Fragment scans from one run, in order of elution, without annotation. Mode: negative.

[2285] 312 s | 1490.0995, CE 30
strong (>30%): 303.2325 722.5130
medium (5-30%): 78.9573 102.9844 185.0594 264.7158 304.2302 436.2839 711.2548 1327.0851

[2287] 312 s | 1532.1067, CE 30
strong (>30%): 303.2327 304.2587 722.5123
medium (5-30%): 93.4003 162.1515 265.8857 436.2843 711.3278 724.8757 1436.9678

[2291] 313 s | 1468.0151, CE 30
strong (>30%): 303.2323 304.2385 722.5095
medium (5-30%): 78.9578 140.0112 160.9154 252.8088 436.2836 437.7209 712.8762

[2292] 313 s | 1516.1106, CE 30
strong (>30%): 303.2329 304.2482 722.5116
medium (5-30%): 118.2792 259.2457 335.6550 537.8934 712.8217 1100.8679 1319.4922

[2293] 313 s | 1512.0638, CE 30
strong (>30%): 283.2654 304.2575 701.5200 711.3451 1064.5439
medium (5-30%): 73.1315 137.5274 152.9962 304.2225 669.5644

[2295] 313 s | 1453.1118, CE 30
strong (>30%): 303.2333 722.5129
medium (5-30%): 304.2568 436.2824
weak (<5%): 78.9573 196.0359 259.2429 303.1969 645.7943 711.3705

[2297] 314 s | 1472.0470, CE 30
strong (>30%): 303.2332 329.2493 722.5133 748.5276
medium (5-30%): 75.9544 304.2562 436.2839 653.0870 711.1925 844.3660

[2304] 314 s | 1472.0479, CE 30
strong (>30%): 303.2329 304.2395 329.2490 749.5296
medium (5-30%): 78.9576 330.2506 712.6322 722.5112 723.5229 748.5286

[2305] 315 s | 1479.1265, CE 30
strong (>30%): 303.2342 304.2485 329.2492 748.5314
medium (5-30%): 78.9577 436.2832 455.0700 464.3591

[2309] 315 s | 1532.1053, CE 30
strong (>30%): 303.2325 722.5166 748.5198
medium (5-30%): 120.8901 138.4944 180.6120 253.0902 304.2644 370.2040 711.3541

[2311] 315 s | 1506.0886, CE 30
strong (>30%): 303.2321 304.2401 722.5131
medium (5-30%): 97.2621 112.6487 168.0425 711.3918 715.5742 990.0008 1030.7625

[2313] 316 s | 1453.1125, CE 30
strong (>30%): 303.2331 722.5148
medium (5-30%): 259.2445 304.2451 418.2735 436.2838
weak (<5%): 78.9580 140.0110 196.0386 303.2729

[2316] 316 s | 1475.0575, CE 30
strong (>30%): 303.2350
medium (5-30%): 171.0681 172.7848 304.2559 305.7470 634.3995 677.0489 712.9382 723.5205 732.8287

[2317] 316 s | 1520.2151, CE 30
strong (>30%): 304.2483 715.5762
medium (5-30%): 78.9577 168.0425 525.8249 615.2191 711.3593 1395.9294

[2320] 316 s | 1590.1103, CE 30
strong (>30%): 304.2410
medium (5-30%): 102.2354 131.0742 138.6394 153.1390 222.8843 283.2641

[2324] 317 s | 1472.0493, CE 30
strong (>30%): 303.2333 748.5284
medium (5-30%): 78.9579 259.2431 304.2487 329.2493 418.2722 436.2832 722.5123
weak (<5%): 462.2979

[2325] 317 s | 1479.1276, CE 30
strong (>30%): 303.2331 748.5293
medium (5-30%): 78.9578 140.0104 304.2328 329.2490 462.2994
weak (<5%): 196.0374 259.2421 436.2830

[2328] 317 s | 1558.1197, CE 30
strong (>30%): 303.2321 304.2364
medium (5-30%): 200.5144 260.7840 304.2723 315.5864 315.6303 748.5251 749.5345 1451.9216

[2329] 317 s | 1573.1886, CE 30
strong (>30%): 304.2366 715.5778
medium (5-30%): 86.2444 186.6254 274.4131 712.9817 822.7443 902.9482 1233.6533 1270.2183

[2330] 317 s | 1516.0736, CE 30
strong (>30%): 115.1204 137.3467 298.0158 303.2328 304.2232 304.2644 305.2478 587.9461 748.5261 1282.7489

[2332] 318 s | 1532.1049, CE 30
strong (>30%): 303.2329 748.5280
medium (5-30%): 82.6525 127.2360 304.2360 329.2484 331.7223 462.3009 1016.7220 1325.3285

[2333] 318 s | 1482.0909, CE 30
strong (>30%): 303.2333 304.2396 749.5336
medium (5-30%): 78.9577 329.2490 462.3011 463.3027 713.0060 748.5294
weak (<5%): 444.2850

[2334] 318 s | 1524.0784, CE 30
strong (>30%): 303.2335 304.2365 329.2467 711.3983 748.5280
medium (5-30%): 93.9866 101.6936 173.1085 215.0538 426.9319

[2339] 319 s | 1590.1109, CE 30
strong (>30%): 304.2365
medium (5-30%): 74.3994 77.7563 80.6067 116.7705 283.2640 382.3828 419.2552 713.0145

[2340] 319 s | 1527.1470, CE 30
strong (>30%): 255.2330
medium (5-30%): 81.6142 101.3241 256.2366 304.2481 711.3705 718.5352 719.5444 1205.5892
weak (<5%): 607.1722

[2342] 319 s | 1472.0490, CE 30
strong (>30%): 303.2326 304.2607
medium (5-30%): 321.9863 343.7722 532.0133 666.0970 712.9749 722.5096 1187.5939 1331.7935

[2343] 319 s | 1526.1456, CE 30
strong (>30%): 255.2332 718.5408
weak (<5%): 171.0882 303.2330 304.2648 680.3374 713.4618 713.5782 718.3461 718.3941

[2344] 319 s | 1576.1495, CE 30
strong (>30%): 255.2338 304.2368 305.2492
medium (5-30%): 71.7113 82.2266 86.2161 180.1601 310.5021 711.4691 725.6349

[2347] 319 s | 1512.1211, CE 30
strong (>30%): 255.2323 304.2566 718.5364
medium (5-30%): 105.0338 148.5912 221.4352 304.2189 341.8762 711.3978

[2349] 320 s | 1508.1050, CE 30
strong (>30%): 304.2351 329.2467
medium (5-30%): 285.2574 303.2336 353.4398 435.3327 506.8942 711.3832 774.5503 1214.3375

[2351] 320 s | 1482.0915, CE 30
strong (>30%): 303.2328 748.5278 749.5323
medium (5-30%): 259.2433 304.2395 462.3003
weak (<5%): 78.9578 564.2572 1145.0490 1240.3615

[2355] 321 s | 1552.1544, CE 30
strong (>30%): 255.2334 281.2490 718.5410
medium (5-30%): 73.5339 101.5846 184.9399 304.2600 448.7346 634.3962 744.5583

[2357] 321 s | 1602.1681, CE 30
strong (>30%): 85.8781 97.8566 98.7824 119.1435 169.0538 240.9115 255.2332 304.2273 304.2637 1094.8066

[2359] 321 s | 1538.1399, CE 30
strong (>30%): 255.2332 304.2354 718.5334
medium (5-30%): 138.1579 219.8480 281.2492 597.1484 711.4016 744.5552 1394.9901

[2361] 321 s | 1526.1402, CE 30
strong (>30%): 255.2331 718.5400
medium (5-30%): 304.2287 304.2689
weak (<5%): 287.5580 371.2714 433.7013 876.1190 923.5201 1157.8116

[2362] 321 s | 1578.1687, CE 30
strong (>30%): 255.2320 281.2483 744.5511
medium (5-30%): 91.9231 149.9722 304.2226 304.2572 419.2615 574.2765 711.3938

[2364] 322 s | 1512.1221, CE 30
strong (>30%): 255.2334 304.2364 304.2725
medium (5-30%): 198.8664 277.7190 507.8284 625.9236 713.0295 718.5426 1202.9926

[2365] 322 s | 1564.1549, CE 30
strong (>30%): 255.2328 281.2499 304.2288 304.2661 744.5613
medium (5-30%): 205.0423 280.3897 874.9274 1320.3945 1515.8016

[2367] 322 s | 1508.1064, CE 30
strong (>30%): 303.2319 304.2620 748.5289
medium (5-30%): 76.9355 78.9576 103.7571 134.2545 304.2220 462.2997 504.5992

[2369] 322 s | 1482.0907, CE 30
strong (>30%): 303.2343 304.2545 712.6712
medium (5-30%): 294.1859 524.0684

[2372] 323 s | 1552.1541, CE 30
strong (>30%): 255.2334 281.2472 304.2449 718.5405 744.5538
medium (5-30%): 97.3613 141.6114 190.8707 713.2571 1112.4568

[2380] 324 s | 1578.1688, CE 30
strong (>30%): 255.2329 281.2485 744.5561
weak (<5%): 78.9579 168.0422 304.2539 480.3091

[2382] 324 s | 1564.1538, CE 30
strong (>30%): 255.2334 281.2491 744.5563
medium (5-30%): 304.2631
weak (<5%): 91.2400 92.6962 711.4899 800.4003 985.6395 1117.1713

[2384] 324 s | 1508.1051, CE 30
strong (>30%): 303.2323 304.2446 748.5284
medium (5-30%): 71.0253 98.6623 100.1810 625.6215 694.2195 712.8787 1014.3874

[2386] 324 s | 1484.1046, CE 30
strong (>30%): 279.2330 304.2375
medium (5-30%): 89.9668 92.0886 96.9403 197.8471 679.4163 711.3829 724.5280

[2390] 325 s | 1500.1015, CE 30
strong (>30%): 304.2304 305.2491
medium (5-30%): 111.4000 119.5036 166.3369 255.2336 491.9875 1198.7201

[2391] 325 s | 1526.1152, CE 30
strong (>30%): 255.2326 304.2375 331.2631 766.5443
medium (5-30%): 99.9826 149.1059 304.2737 307.9211 629.5506 642.5384

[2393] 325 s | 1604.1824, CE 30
strong (>30%): 281.2489 304.2370
medium (5-30%): 85.1865 103.5444 117.2418 137.3770 158.3658 255.2321 711.3547 1163.9299

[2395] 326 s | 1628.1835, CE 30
strong (>30%): 281.2472 304.2423
medium (5-30%): 149.2253 150.0022 185.1529 268.8722 711.3441

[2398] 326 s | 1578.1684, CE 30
strong (>30%): 255.2333 281.2485 744.5558
medium (5-30%): 304.2314
weak (<5%): 82.7276 480.3094 744.4021

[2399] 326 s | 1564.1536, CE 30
strong (>30%): 255.2333 281.2486 744.5535
medium (5-30%): 228.2476 304.2243 304.2581 468.9899 621.9983 711.3663 1055.5510

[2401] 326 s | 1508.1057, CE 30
strong (>30%): 301.2190 303.2331 304.2498 748.5301
medium (5-30%): 257.2256 331.1813 415.1127 712.7772 730.3790 906.7368

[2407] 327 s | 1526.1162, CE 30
strong (>30%): 281.2485 304.2424 305.2492
medium (5-30%): 75.7461 111.3857 143.9859 152.3844 191.4969 711.4828 766.5433

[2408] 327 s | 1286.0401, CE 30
strong (>30%): 301.2177 304.2251 304.2656 748.5291
medium (5-30%): 204.9994 301.0941 303.2318 712.3453 713.6675 720.3314

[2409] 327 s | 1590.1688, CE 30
strong (>30%): 281.2478 304.2568
medium (5-30%): 84.1758 120.4853 139.7841 176.7448 317.2498 714.3062 744.5620 770.5665

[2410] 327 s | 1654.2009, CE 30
strong (>30%): 281.2490 304.2516
medium (5-30%): 267.6586 272.9957 339.9682 711.4233 899.1669 1246.5546

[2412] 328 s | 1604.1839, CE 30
strong (>30%): 281.2486
medium (5-30%): 255.2331 304.2437 744.5541 770.5694
weak (<5%): 360.5708 544.0501 672.0271 711.4908 1135.1106

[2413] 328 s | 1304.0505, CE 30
strong (>30%): 281.2495 304.2528 305.2479 766.5347
medium (5-30%): 120.0308 159.0276 173.0277 546.0542 595.2551 851.7734

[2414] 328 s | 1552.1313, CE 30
strong (>30%): 281.2475 305.2498 766.5429
medium (5-30%): 78.9575 273.0420 304.2251 304.2645 331.2661 711.4236 1461.7555

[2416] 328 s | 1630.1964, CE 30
strong (>30%): 281.2491
medium (5-30%): 260.6250 304.2551 506.3199 714.0439 714.1652 770.5687 1168.0627
weak (<5%): 172.6256

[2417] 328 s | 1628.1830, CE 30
strong (>30%): 304.2598
medium (5-30%): 82.6299 86.7987 138.1569 225.4361 298.1406 334.7137 844.0327 895.3632 1600.1492

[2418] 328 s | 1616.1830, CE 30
strong (>30%): 281.2483 304.2597 770.5777
medium (5-30%): 108.1956 163.0762 226.1053 377.5449 445.8798 603.0509 711.7301

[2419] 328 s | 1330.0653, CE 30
strong (>30%): 281.2480 304.2581 331.2653 711.3138
medium (5-30%): 131.8502 561.2620 593.0780 792.5562

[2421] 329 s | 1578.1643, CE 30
strong (>30%): 281.2487 304.2537 331.2664 711.3717
medium (5-30%): 75.8990 282.2513 367.6057 379.6740 852.7861 859.0731

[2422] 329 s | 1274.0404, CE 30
strong (>30%): 99.9666 120.9564 303.2327 304.2591 368.2429 711.2946 736.5363

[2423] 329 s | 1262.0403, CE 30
strong (>30%): 304.2395 305.2490 724.5283
medium (5-30%): 86.0518 192.8928 345.1418 353.7787 580.9309 713.0239

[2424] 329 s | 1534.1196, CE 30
strong (>30%): 304.2535 305.2499
medium (5-30%): 97.1432 184.8484 329.2480 410.1806 711.3499 748.5320 1051.6780 1470.8358

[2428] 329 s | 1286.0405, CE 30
strong (>30%): 304.2454 748.5288
medium (5-30%): 73.8958 136.9554 186.1484 301.2186 303.2330 714.2864 965.6494 1114.6373

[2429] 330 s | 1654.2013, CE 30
strong (>30%): 281.2485 303.2334 304.2474 711.2845
medium (5-30%): 76.5586 105.0455 184.1702 407.2464 582.3073 1064.4619

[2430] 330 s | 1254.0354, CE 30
strong (>30%): 255.2329 281.2481 716.5209
medium (5-30%): 70.0134 304.2644 307.0413 1017.2545

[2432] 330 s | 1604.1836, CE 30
strong (>30%): 281.2495 304.2522
medium (5-30%): 86.9806 255.2331 321.2269 541.9016 712.8151 770.5722 1090.7874

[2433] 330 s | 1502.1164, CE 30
strong (>30%): 255.2323 281.2485 304.2531 716.5270
medium (5-30%): 92.6037 142.8375 149.2265 367.1799 419.4284 658.3173

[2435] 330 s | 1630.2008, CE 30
strong (>30%): 281.2487
medium (5-30%): 112.8451 282.2522 304.2430 307.2630 412.6687 711.5400 770.5744 771.5732 1099.3040

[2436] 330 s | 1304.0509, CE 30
strong (>30%): 281.2468 304.2570 305.2483 766.5450
medium (5-30%): 147.9223 608.3277 715.1334 740.4460

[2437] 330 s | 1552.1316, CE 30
strong (>30%): 281.2495 304.2540 305.2488 766.5365
medium (5-30%): 148.9179 166.4169 309.8528 310.1784 406.7245 711.4318

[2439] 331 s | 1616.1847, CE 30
strong (>30%): 281.2495 304.2416
medium (5-30%): 170.4850 171.3855 271.9996 713.9711 967.5139 1249.1760 1458.1113 1469.8861

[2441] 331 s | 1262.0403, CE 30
strong (>30%): 304.2390 305.2481
medium (5-30%): 105.0170 106.1411 637.6771 669.6019 711.2153 724.5321

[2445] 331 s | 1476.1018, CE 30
strong (>30%): 255.2330 281.2487 716.5251
medium (5-30%): 304.2576 335.0104 930.1118

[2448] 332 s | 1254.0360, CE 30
strong (>30%): 255.2321 281.2487 304.2664 716.5261
medium (5-30%): 116.0699 530.2547 1119.2109

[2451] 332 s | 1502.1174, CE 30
strong (>30%): 255.2329 281.2485 716.5243
medium (5-30%): 304.2406
weak (<5%): 78.9576 140.0106 143.8392 587.9572 713.7420 1000.3141

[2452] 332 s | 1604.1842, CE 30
strong (>30%): 304.2613 770.5757
medium (5-30%): 201.6167 281.2497 598.3963 607.6964 682.7950 711.3882 1213.2085 1294.5273

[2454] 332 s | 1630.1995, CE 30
strong (>30%): 279.2335 304.2423 770.5689
medium (5-30%): 117.0586 118.4280 178.9090 276.1480 711.3616 894.9542 936.5474

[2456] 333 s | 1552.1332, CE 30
strong (>30%): 283.2646 303.2333 766.5393
medium (5-30%): 73.5415 284.2688 304.2285 304.2655 433.4265 712.6614 767.5455

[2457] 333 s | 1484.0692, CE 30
strong (>30%): 281.2472 283.2641 303.2323 304.2478 716.5276 766.5315
medium (5-30%): 255.2318 372.4434 596.6722 711.3485

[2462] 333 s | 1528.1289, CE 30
strong (>30%): 281.2491
medium (5-30%): 74.9071 93.6702 145.1394 196.0377 304.2560 524.8543 742.5342 1123.6111

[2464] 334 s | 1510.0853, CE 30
strong (>30%): 281.2478 303.2333 304.2306
medium (5-30%): 163.9219 280.4095 283.2631 305.2471 742.5350 766.5413 1285.9288

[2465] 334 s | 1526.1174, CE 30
strong (>30%): 283.2640 303.2334 304.2642 766.5402
medium (5-30%): 82.4848 90.4106 304.2258 395.1740 461.2166 711.3959

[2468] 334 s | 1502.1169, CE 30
strong (>30%): 255.2346 281.2478 304.2453
medium (5-30%): 148.1222 186.7801 221.9812 421.8570 711.3224 716.5277 1273.0503

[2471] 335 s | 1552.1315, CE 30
strong (>30%): 283.2648 303.2326 766.5408
medium (5-30%): 95.0818 304.2403 480.3101 596.8843 711.6365 1050.8796
weak (<5%): 196.0368

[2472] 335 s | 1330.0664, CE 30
strong (>30%): 208.0432 303.2327 304.2294 433.6859 661.0977 713.4569 766.5383 866.5751 1036.1600

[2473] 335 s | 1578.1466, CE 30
strong (>30%): 283.2649 303.2318 304.2481 766.5381
medium (5-30%): 147.7372 282.0871 654.7429 711.3985 1131.3822 1570.8594

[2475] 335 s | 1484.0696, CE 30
strong (>30%): 281.2489 283.2659 303.2333 304.2372 766.5347
medium (5-30%): 196.0358 255.2314 264.0089 361.3701 376.4501

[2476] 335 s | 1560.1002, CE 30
strong (>30%): 283.2658 303.2332 304.2367 766.5414
medium (5-30%): 111.1731 329.2459 386.2711 474.3918 711.3622 792.5585

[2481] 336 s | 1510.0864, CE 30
strong (>30%): 281.2485 303.2325 766.5416
medium (5-30%): 140.0107 283.2635 742.5406
weak (<5%): 281.2846 304.2277 304.2650 480.3102

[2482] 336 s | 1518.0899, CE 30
strong (>30%): 303.2356 304.2613 305.2503 711.4114 766.5441
medium (5-30%): 175.5725 190.4196 732.7374 1090.1254 1446.5592

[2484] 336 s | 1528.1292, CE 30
strong (>30%): 281.2488
medium (5-30%): 119.3410 230.8269 304.2253 304.2605 712.9674 723.6504 742.5348 791.3448 935.8098

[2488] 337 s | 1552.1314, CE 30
strong (>30%): 283.2647 303.2315 304.2325 766.5422
medium (5-30%): 128.0421 218.1011 268.9277 281.2495 711.3841 937.5593

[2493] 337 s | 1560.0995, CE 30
strong (>30%): 283.2656 303.2333 304.2425 711.3608 766.5400 792.5512
medium (5-30%): 212.2831 391.2430 531.1317 958.0520

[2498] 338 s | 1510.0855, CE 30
strong (>30%): 281.2489 283.2635 303.2316 742.5402
medium (5-30%): 304.2586 305.2512 766.5380 1363.4640
weak (<5%): 86.5650 1506.6029

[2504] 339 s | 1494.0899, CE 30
strong (>30%): 281.2480 304.2288 304.2692 331.2626
medium (5-30%): 87.9268 540.4257 820.7680 824.5974 1104.8258

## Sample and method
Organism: Homo sapiens
Acquired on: Thermo Q Exactive HF hybrid Orbitrap
Study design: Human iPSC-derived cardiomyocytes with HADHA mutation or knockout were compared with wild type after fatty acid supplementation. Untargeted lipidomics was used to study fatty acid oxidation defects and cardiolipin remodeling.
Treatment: fatty acid supplementation
Time: 6 days
Mass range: highmz
Material: iPSC-derived cardiomyocytes
Genotype: HADHA mutant
Method: reversed phase C18, negative mode
Title: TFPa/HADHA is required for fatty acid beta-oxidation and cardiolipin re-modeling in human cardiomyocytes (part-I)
